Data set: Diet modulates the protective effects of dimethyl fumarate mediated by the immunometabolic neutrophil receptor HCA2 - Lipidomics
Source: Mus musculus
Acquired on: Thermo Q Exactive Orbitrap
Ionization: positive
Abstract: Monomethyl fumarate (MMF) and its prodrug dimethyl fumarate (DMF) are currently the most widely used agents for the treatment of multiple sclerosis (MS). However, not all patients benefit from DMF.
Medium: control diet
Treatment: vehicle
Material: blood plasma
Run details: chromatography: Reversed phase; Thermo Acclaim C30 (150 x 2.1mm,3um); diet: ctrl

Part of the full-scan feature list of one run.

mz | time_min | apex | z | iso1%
1030.4972 | 7.10 | 2.7e5 | 1 | 54
1630.0790 | 7.10 | 2.3e5 | - | -
1080.5103 | 7.10 | 2.2e5 | - | -
894.5218 | 7.13 | 2.2e6 | 1 | 50
798.5631 | 7.13 | 1.2e6 | 1 | 51
727.5342 | 7.13 | 1.0e6 | 1 | 36
766.5359 | 7.13 | 9.9e5 | 1 | 41
1527.0838 | 7.13 | 7.7e5 | 1 | 87
494.5646 | 7.13 | 6.7e5 | 1 | 34
1424.0933 | 7.13 | 5.9e5 | 1 | 72
701.4942 | 7.13 | 5.8e5 | - | -
683.5472 | 7.13 | 5.2e5 | 1 | 40
1505.1000 | 7.13 | 4.3e5 | 1 | 69
808.5150 | 7.13 | 4.1e5 | 1 | 49
1631.0813 | 7.13 | 4.1e5 | - | -
1577.1006 | 7.13 | 3.8e5 | 1 | 129
573.4860 | 7.13 | 3.5e5 | - | -
962.5073 | 7.13 | 3.1e5 | 1 | 88
743.5691 | 7.13 | 2.7e5 | - | -
935.6458 | 7.13 | 2.7e5 | 2 | 124
863.6010 | 7.13 | 2.6e5 | - | -
961.5251 | 7.13 | 2.3e5 | - | -
851.5423 | 7.13 | 2.2e5 | - | -
791.5273 | 7.18 | 2.2e6 | 1 | 29
874.5553 | 7.18 | 1.8e6 | 1 | 45
739.5128 | 7.18 | 8.7e5 | 1 | 44
859.5150 | 7.18 | 5.9e5 | - | -
995.4900 | 7.18 | 4.2e5 | - | -
1090.5232 | 7.18 | 3.8e5 | - | -
928.5049 | 7.18 | 3.7e5 | - | -
913.6265 | 7.18 | 3.3e5 | - | -
820.5456 | 7.18 | 3.1e5 | - | -
1068.5416 | 7.18 | 3.1e5 | - | -
1113.2588 | 7.18 | 2.9e5 | 2 | 79
777.5802 | 7.18 | 2.5e5 | - | -
704.5210 | 7.21 | 2.8e6 | 1 | 42
880.5837 | 7.21 | 1.7e6 | 1 | 61
634.4795 | 7.21 | 1.0e6 | 1 | 33
1169.7127 | 7.21 | 6.1e5 | 1 | 63
664.4670 | 7.21 | 5.9e5 | 1 | 58
747.8499 | 7.21 | 5.7e5 | 3 | 120
726.5029 | 7.21 | 5.1e5 | 1 | 46
719.5681 | 7.21 | 4.7e5 | - | -
1452.8149 | 7.21 | 4.7e5 | 1 | 76
366.3720 | 7.21 | 3.6e5 | - | -
902.5636 | 7.21 | 3.5e5 | - | -
784.5862 | 7.21 | 3.2e5 | 1 | 60
1191.6970 | 7.21 | 3.0e5 | - | -
647.5024 | 7.21 | 2.8e5 | - | -
1430.8336 | 7.23 | 6.9e5 | 1 | 78
1153.7180 | 7.23 | 4.5e5 | 1 | 72
737.5795 | 7.23 | 2.7e5 | - | -
958.6224 | 7.23 | 2.7e5 | 2 | 78
716.5213 | 7.23 | 2.3e5 | - | -
1090.7458 | 7.23 | 2.2e5 | 1 | 81
776.5191 | 7.27 | 3.6e6 | 1 | 49
1105.6955 | 7.27 | 4.8e5 | 1 | 62
694.5298 | 7.27 | 3.7e5 | - | -
1083.7116 | 7.27 | 3.5e5 | - | -
738.5051 | 7.27 | 3.0e5 | - | -
844.5064 | 7.31 | 6.6e5 | 1 | 49
757.5464 | 7.31 | 4.8e5 | - | -
1243.7493 | 7.31 | 3.2e5 | 1 | 70
796.5840 | 7.31 | 3.0e5 | - | -
764.5194 | 7.33 | 8.2e5 | 1 | 54
850.5934 | 7.33 | 7.2e5 | 1 | 34
829.6785 | 7.33 | 7.2e5 | - | -
733.1740 | 7.33 | 6.5e5 | 3 | 112
718.4985 | 7.33 | 5.9e5 | 3 | 106
812.5215 | 7.33 | 4.3e5 | 1 | 61
1091.2457 | 7.33 | 3.2e5 | - | -
770.5639 | 7.33 | 3.1e5 | - | -
801.6461 | 7.33 | 2.5e5 | - | -
762.5049 | 7.38 | 1.1e6 | 1 | 52
822.5629 | 7.38 | 8.1e5 | 1 | 47
1068.7315 | 7.38 | 3.8e5 | 2 | 131
851.6589 | 7.38 | 2.9e5 | - | -
774.5632 | 7.41 | 5.2e6 | 1 | 45
920.5372 | 7.41 | 5.0e6 | 1 | 53
868.5227 | 7.41 | 1.9e6 | 1 | 47
796.5454 | 7.41 | 1.3e6 | 1 | 45
1682.1123 | 7.41 | 1.1e6 | 1 | 81
988.5245 | 7.41 | 8.3e5 | 1 | 56
1660.1257 | 7.41 | 7.8e5 | 1 | 89
703.8232 | 7.41 | 6.6e5 | 3 | 106
937.5264 | 7.41 | 5.7e5 | - | -
910.5073 | 7.41 | 5.1e5 | 1 | 73
828.0456 | 7.41 | 4.9e5 | - | -
621.4869 | 7.41 | 4.3e5 | 1 | 37
590.4799 | 7.41 | 3.8e5 | - | -
803.6607 | 7.41 | 3.8e5 | - | -
760.5822 | 7.41 | 3.8e5 | 1 | 53
853.0504 | 7.41 | 3.3e5 | - | -
1074.4823 | 7.41 | 2.9e5 | - | -
934.5530 | 7.41 | 2.8e5 | - | -
1034.2123 | 7.41 | 2.3e5 | - | -
937.1081 | 7.41 | 2.2e5 | - | -
841.5567 | 7.41 | 2.2e5 | 1 | 54
915.0967 | 7.41 | 2.2e5 | - | -
870.5213 | 7.44 | 4.4e6 | 1 | 48
630.4456 | 7.44 | 3.4e6 | 1 | 38
742.5367 | 7.44 | 2.0e6 | 1 | 50
818.5083 | 7.44 | 1.3e6 | 1 | 40
1632.0938 | 7.44 | 1.3e6 | 1 | 118
1611.1172 | 7.44 | 1.2e6 | 1 | 51
938.5061 | 7.44 | 7.0e5 | 1 | 52
830.6338 | 7.44 | 6.6e5 | - | -
1056.5125 | 7.44 | 5.7e5 | 1 | 49
1006.4961 | 7.44 | 5.6e5 | - | -
889.6179 | 7.44 | 4.2e5 | 1 | 52
1124.4987 | 7.44 | 3.7e5 | 1 | 43
860.4900 | 7.44 | 3.5e5 | 1 | 73
924.2666 | 7.44 | 3.1e5 | - | -
625.4425 | 7.44 | 3.1e5 | - | -
1219.5333 | 7.44 | 3.0e5 | - | -
1197.5526 | 7.44 | 2.9e5 | 1 | 62
1217.3149 | 7.44 | 2.6e5 | 2 | 138
1147.5321 | 7.44 | 2.3e5 | - | -
743.4606 | 7.44 | 2.3e5 | - | -
798.5625 | 7.48 | 1.0e6 | - | -
749.5551 | 7.48 | 8.8e5 | 1 | 47
810.5926 | 7.48 | 6.1e5 | 1 | 27
768.4951 | 7.48 | 5.9e5 | 1 | 42
1046.7189 | 7.48 | 5.2e5 | 2 | 118
1532.0648 | 7.48 | 5.1e5 | 1 | 103
1511.0820 | 7.48 | 3.9e5 | - | -
760.1995 | 7.48 | 3.8e5 | 1 | 58
803.0354 | 7.48 | 3.3e5 | - | -
839.5993 | 7.48 | 3.2e5 | - | -
677.5581 | 7.48 | 3.0e5 | - | -
888.6205 | 7.48 | 2.9e5 | - | -
772.5832 | 7.48 | 2.8e5 | 1 | 46
1169.5168 | 7.48 | 2.5e5 | 1 | 102
708.5315 | 7.48 | 2.2e5 | - | -
623.5022 | 7.53 | 3.9e6 | 1 | 43
727.5737 | 7.53 | 2.9e6 | 1 | 51
820.5067 | 7.53 | 2.2e6 | 1 | 37
900.5575 | 7.53 | 1.6e6 | 1 | 52
905.5141 | 7.53 | 1.1e6 | - | -
693.5266 | 7.53 | 7.8e5 | - | -
927.4955 | 7.53 | 7.3e5 | - | -
429.3715 | 7.53 | 6.5e5 | 1 | 38
884.5322 | 7.53 | 4.4e5 | 1 | 35
770.5312 | 7.53 | 3.5e5 | - | -
445.3662 | 7.53 | 2.7e5 | - | -
839.5495 | 7.53 | 2.5e5 | - | -
689.1478 | 7.56 | 4.4e5 | 3 | 113
738.6462 | 7.56 | 4.3e5 | - | -
848.5749 | 7.56 | 3.6e5 | - | -
826.5338 | 7.59 | 6.1e6 | - | -
1024.7057 | 7.59 | 9.3e5 | 2 | 77
721.5841 | 7.63 | 4.7e6 | 1 | 39
814.5334 | 7.63 | 3.0e6 | 1 | 50
756.4964 | 7.63 | 1.6e6 | - | -
914.5071 | 7.63 | 1.0e6 | 1 | 64
790.5725 | 7.63 | 1.0e6 | - | -
743.5688 | 7.63 | 9.3e5 | 1 | 74
1487.0828 | 7.63 | 6.5e5 | - | -
836.4931 | 7.63 | 5.6e5 | - | -
982.4963 | 7.63 | 5.2e5 | - | -
815.5985 | 7.63 | 4.9e5 | - | -
809.6823 | 7.63 | 4.8e5 | - | -
1510.0753 | 7.63 | 4.8e5 | - | -
827.5960 | 7.63 | 4.4e5 | - | -
801.5808 | 7.63 | 3.8e5 | - | -
838.4957 | 7.63 | 3.1e5 | - | -
256.2992 | 7.63 | 3.1e5 | - | -
674.8066 | 7.63 | 2.9e5 | - | -
846.5208 | 7.68 | 9.4e6 | 1 | 46
1512.0964 | 7.68 | 5.3e6 | 1 | 99
1534.0780 | 7.68 | 5.3e6 | 1 | 91
834.5961 | 7.68 | 3.1e6 | 1 | 49
794.5088 | 7.68 | 2.3e6 | 1 | 48
1517.1003 | 7.68 | 1.8e6 | - | -
1467.0825 | 7.68 | 1.5e6 | 1 | 108
1249.7346 | 7.68 | 1.2e6 | 1 | 58
1445.1005 | 7.68 | 1.2e6 | - | -
1002.6925 | 7.68 | 1.0e6 | 2 | 142
1156.8081 | 7.68 | 1.0e6 | 2 | 90
880.5797 | 7.68 | 1.0e6 | 1 | 44
1227.7499 | 7.68 | 9.8e5 | 1 | 81
863.5082 | 7.68 | 9.1e5 | 1 | 58
1602.0710 | 7.68 | 8.5e5 | 1 | 122
1549.1018 | 7.68 | 7.1e5 | - | -
719.4585 | 7.68 | 6.6e5 | - | -
824.5764 | 7.68 | 5.5e5 | - | -
767.5413 | 7.68 | 5.4e5 | - | -
674.4724 | 7.68 | 5.0e5 | - | -
652.4646 | 7.68 | 3.9e5 | - | -
649.5167 | 7.68 | 3.0e5 | - | -
896.5357 | 7.71 | 1.0e7 | 1 | 46
1634.1095 | 7.71 | 8.3e6 | 1 | 107
844.5213 | 7.71 | 3.0e6 | 1 | 46
756.4807 | 7.71 | 2.8e6 | 1 | 47
756.6092 | 7.71 | 2.1e6 | - | -
1652.0794 | 7.71 | 2.1e6 | 1 | 106
788.5193 | 7.71 | 1.6e6 | 1 | 46
738.5034 | 7.71 | 1.6e6 | 1 | 57
806.6688 | 7.71 | 1.3e6 | - | -
1181.3135 | 7.71 | 1.3e6 | 2 | 203
